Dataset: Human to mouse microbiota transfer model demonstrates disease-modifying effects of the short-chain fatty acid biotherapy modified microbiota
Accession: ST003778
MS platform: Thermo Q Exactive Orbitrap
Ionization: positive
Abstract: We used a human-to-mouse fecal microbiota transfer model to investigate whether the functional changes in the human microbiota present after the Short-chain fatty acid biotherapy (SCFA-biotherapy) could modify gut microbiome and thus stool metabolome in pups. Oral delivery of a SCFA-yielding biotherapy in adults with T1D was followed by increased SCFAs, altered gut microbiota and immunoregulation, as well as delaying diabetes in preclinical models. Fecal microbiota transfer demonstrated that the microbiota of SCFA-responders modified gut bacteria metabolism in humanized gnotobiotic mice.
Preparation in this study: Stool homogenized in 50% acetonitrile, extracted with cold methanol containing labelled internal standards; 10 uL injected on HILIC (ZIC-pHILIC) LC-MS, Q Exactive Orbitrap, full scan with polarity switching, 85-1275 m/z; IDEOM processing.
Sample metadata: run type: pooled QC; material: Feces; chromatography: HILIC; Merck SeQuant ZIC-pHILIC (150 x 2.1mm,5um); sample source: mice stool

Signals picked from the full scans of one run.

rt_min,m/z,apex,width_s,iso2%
9.08,324.1078,1.1e6,27,-
9.10,234.1340,4.5e6,27,-
9.10,215.0923,2.5e6,46,-
9.10,330.1826,1.3e6,37,-
9.10,211.0716,1.1e6,14,-
9.10,192.0661,1.1e6,15,-
9.10,361.1396,1.1e6,31,-
9.11,226.1288,5.3e6,25,-
9.11,210.0878,4.7e6,16,-
9.11,332.1601,3.5e6,18,-
9.11,117.0548,3.4e6,27,-
9.11,316.1380,2.7e6,83,-
9.11,126.0663,1.9e6,20,-
9.11,415.1727,1.2e6,23,-
9.13,296.1622,2.3e6,19,-
9.13,385.1786,1.6e6,29,-
9.13,263.1244,1.4e6,44,-
9.13,359.1814,1.3e6,17,-
9.13,180.1190,1.1e6,4,-
9.14,274.1291,4.7e6,66,-
9.16,379.1713,3.2e6,44,-
9.16,320.1974,1.5e6,60,-
9.16,253.1550,1.5e6,22,-
9.16,186.1242,1.4e6,25,-
9.16,263.1026,1.2e6,50,-
9.17,176.1286,3.3e6,34,-
9.17,306.1188,3.2e6,35,-
9.17,308.1353,2.8e6,31,-
9.17,159.0768,2.6e6,14,-
9.17,293.1862,1.9e6,23,-
9.17,350.1439,1.6e6,22,-
9.17,345.0874,1.3e6,25,-
9.17,247.1290,1.3e6,66,-
9.19,173.0813,2.3e6,22,-
9.19,220.1084,1.7e6,33,-
9.19,278.1138,1.4e6,15,-
9.19,168.1023,1.2e6,14,-
9.19,264.1228,1.1e6,39,-
9.19,111.0554,1.1e6,76,-
9.20,556.1665,1.7e6,19,-
9.20,271.1517,1.2e6,10,-
9.20,233.0595,1.1e6,8,-
9.20,218.0820,1.1e6,15,-
9.22,317.1701,1.1e6,42,-
9.23,322.1434,3.7e6,18,-
9.23,467.2505,2.2e6,21,-
9.23,286.1072,1.8e6,18,-
9.23,238.1441,1.1e6,15,-
9.25,326.1228,5.7e6,51,-
9.25,99.0441,3.0e6,17,-
9.25,218.1391,2.8e6,13,-
9.25,257.1499,2.4e6,21,-
9.25,239.1229,2.3e6,16,-
9.25,366.2139,1.2e6,15,-
9.25,337.1767,1.1e6,34,-
9.27,164.0921,4.2e6,22,-
9.27,338.1712,3.2e6,11,-
9.27,189.0957,2.1e6,24,-
9.27,146.0602,2.1e6,15,-
9.27,218.0926,1.7e6,22,-
9.27,210.1235,1.2e6,15,-
9.27,253.0712,1.1e6,22,-
9.28,254.1390,4.7e6,25,-
9.28,208.1184,4.4e6,18,-
9.28,140.0708,4.2e6,23,-
9.28,246.0980,3.5e6,114,-
9.28,216.0697,2.8e6,14,-
9.28,336.1921,2.4e6,25,-
9.28,349.1399,2.3e6,27,-
9.28,179.0819,2.0e6,25,-
9.28,241.1014,1.9e6,22,-
9.28,212.1286,1.2e6,15,-
9.28,318.1821,1.2e6,22,-
9.30,138.0432,1.5e6,15,-
9.30,364.1870,1.3e6,18,-
9.30,318.1549,1.2e6,34,-
9.30,354.1182,1.2e6,75,-
9.30,169.0692,1.1e6,11,-
9.31,154.0865,5.8e6,15,-
9.31,275.0754,4.0e6,15,-
9.31,409.1722,3.0e6,20,-
9.31,269.1497,2.7e6,21,-
9.31,198.1131,2.2e6,30,-
9.31,232.0612,1.1e6,13,-
9.33,523.2281,2.0e6,15,-
9.33,334.1291,1.7e6,22,-
9.33,320.1608,1.5e6,15,-
9.33,341.2631,1.3e6,92,-
9.33,313.0899,1.3e6,48,-
9.33,126.0221,1.1e6,11,-
9.34,172.1084,4.5e6,15,-
9.34,354.2025,2.0e6,36,-
9.34,351.1555,1.7e6,62,-
9.34,329.1835,1.5e6,32,-
9.34,293.1495,1.4e6,21,-
9.34,492.1845,1.2e6,5,-
9.36,276.1591,2.1e6,15,-
9.36,303.1347,1.7e6,27,-
9.37,241.0710,2.5e6,15,-
9.37,187.1083,2.3e6,69,-
9.37,406.2088,1.8e6,24,-
9.37,254.1139,1.5e6,24,-
9.37,367.1499,1.5e6,35,-
9.37,382.1494,1.4e6,9,-
9.37,279.0943,1.2e6,14,-
9.37,505.1797,1.2e6,5,-
9.37,199.1084,1.1e6,11,-
9.37,404.1551,1.1e6,12,-
9.39,262.1653,5.3e6,15,-
9.39,110.0602,2.0e6,21,-
9.39,215.0673,1.9e6,21,-
9.39,168.0328,1.4e6,12,-
9.39,375.1764,1.4e6,46,-
9.39,267.1206,1.3e6,50,-
9.39,360.1289,1.2e6,23,-
9.39,356.1331,1.1e6,7,-
9.39,408.1412,1.1e6,7,-
9.39,137.0353,1.1e6,8,-
9.40,162.0764,3.4e6,35,-
9.40,111.0441,3.3e6,20,-
9.40,332.1336,2.2e6,37,-
9.40,374.2369,2.0e6,36,-
9.40,347.1577,1.9e6,41,-
9.40,451.1657,1.7e6,23,-
9.40,327.1270,1.1e6,37,-
9.42,291.1080,2.6e6,22,-
9.42,321.1573,1.6e6,19,-
9.42,188.0381,1.4e6,14,-
9.42,209.1180,1.4e6,27,-
9.42,227.1281,1.3e6,19,-
9.42,160.0742,1.1e6,15,-
9.42,414.1392,1.1e6,13,-
9.43,284.1250,5.6e6,52,-
9.43,252.1086,2.3e6,20,-
9.43,175.1082,2.0e6,23,-
9.43,174.0224,1.4e6,14,-
9.43,295.1043,1.4e6,23,-
9.43,309.0968,1.1e6,12,-
9.45,225.1236,3.9e6,15,-
9.45,282.1200,2.6e6,37,-
9.45,455.1171,1.6e6,22,-
9.46,259.1122,3.3e6,18,-
9.46,334.0923,2.7e6,19,-
9.46,113.0347,1.6e6,15,-
9.46,364.1602,1.2e6,37,-
9.46,412.1613,1.2e6,9,-
9.48,186.1129,2.1e6,19,-
9.48,396.1923,2.0e6,19,-
9.48,352.1401,1.3e6,21,-
9.49,152.0708,4.6e6,19,-
9.49,288.1245,2.2e6,27,-
9.49,386.1441,1.5e6,32,-
9.51,224.1034,3.6e6,17,-
9.51,324.1443,3.3e6,25,-
9.51,355.1855,2.5e6,20,-
9.51,245.1498,2.5e6,17,-
9.51,345.1656,2.0e6,31,-
9.51,202.0716,1.7e6,57,-
9.51,415.1794,1.3e6,19,-
9.51,201.1065,1.1e6,10,-
9.52,244.0818,2.3e6,22,-
9.52,206.1392,1.2e6,11,-
9.52,350.2073,1.1e6,14,-
9.54,394.1617,1.8e6,16,-
9.54,424.1813,1.6e6,44,-
9.54,196.0835,1.5e6,19,-
9.54,381.1785,1.1e6,15,-
9.54,363.1547,1.1e6,15,-
9.54,379.2961,1.1e6,55,-
9.55,309.1445,4.3e6,23,-
9.55,215.1389,4.1e6,33,-
9.55,264.1099,2.9e6,29,-
9.55,310.1498,1.7e6,31,-
9.55,326.1580,1.4e6,25,-
9.55,383.1458,1.3e6,19,-
9.55,233.0923,1.3e6,19,-
9.55,201.1239,1.2e6,26,-
9.55,453.2356,1.2e6,15,-
9.55,397.1646,1.1e6,5,-
9.57,387.1756,3.5e6,35,-
9.57,276.1081,2.6e6,63,-
9.57,247.0816,1.6e6,28,-
9.57,249.0865,1.2e6,29,-
9.57,388.1602,1.1e6,26,-
9.57,233.0660,1.1e6,11,-
9.58,314.1222,4.9e6,43,-
9.58,172.0608,1.3e6,25,-
9.60,205.1187,3.6e6,29,-
9.60,374.2058,1.7e6,25,-
9.61,390.1875,2.0e6,19,-
9.61,371.1454,1.8e6,89,-
9.61,481.3030,1.7e6,20,-
9.61,292.1657,1.4e6,12,-
9.61,385.1725,1.2e6,12,-
9.63,436.1833,2.5e6,19,-
9.63,359.2656,2.4e6,40,-
9.63,166.0503,1.6e6,47,-
9.63,250.0936,1.4e6,21,-
9.63,407.2305,1.1e6,6,-
9.64,257.0855,3.2e6,21,-
